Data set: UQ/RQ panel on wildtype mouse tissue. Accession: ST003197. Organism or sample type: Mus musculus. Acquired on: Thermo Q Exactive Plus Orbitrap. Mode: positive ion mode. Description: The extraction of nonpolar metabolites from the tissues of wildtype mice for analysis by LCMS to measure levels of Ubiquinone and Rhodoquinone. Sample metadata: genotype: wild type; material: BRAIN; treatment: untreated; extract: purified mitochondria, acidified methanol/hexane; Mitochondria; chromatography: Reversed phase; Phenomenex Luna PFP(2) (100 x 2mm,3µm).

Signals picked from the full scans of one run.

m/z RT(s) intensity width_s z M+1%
788.612 2 5.8e5 2 - -
788.613 14 6.1e5 1 - -
700.040 23 1.5e5 2 - -
645.073 23 1.2e5 2 - -
691.235 23 1.6e5 2 - -
664.820 23 1.6e5 2 - -
717.451 23 1.5e5 2 - -
647.008 23 1.4e5 2 - -
726.257 23 1.3e5 2 - -
717.653 23 1.2e5 2 - -
690.838 23 1.1e5 2 1 39
691.036 24 1.9e5 2 1 16
673.425 24 1.8e5 2 - -
682.229 24 1.7e5 2 - -
682.428 24 1.6e5 2 1 19
664.620 24 1.6e5 2 1 9
708.846 24 1.5e5 2 - -
673.624 24 1.4e5 2 - -
700.239 24 1.1e5 2 - -
708.646 24 1.5e5 2 1 10
699.842 24 1.5e5 2 - -
656.013 24 1.4e5 2 - -
664.420 24 1.3e5 2 - -
638.203 24 1.2e5 2 - -
655.815 24 1.5e5 2 - -
638.403 24 1.1e5 2 1 17
647.210 24 1.1e5 2 - -
682.627 24 1.1e5 2 - -
838.556 27 1.2e5 6 1 38
836.551 28 4.6e5 1 1 52
808.589 28 2.6e5 4 1 45
832.586 28 1.1e5 3 1 43
878.569 29 2.8e5 3 1 52
792.248 29 1.1e5 6 1 52
810.601 29 2.1e6 3 1 52
787.593 29 1.1e6 3 - -
762.602 29 1.1e6 3 1 42
820.620 29 4.8e5 3 1 54
784.596 29 3.0e5 3 1 46
726.551 29 1.6e5 5 - -
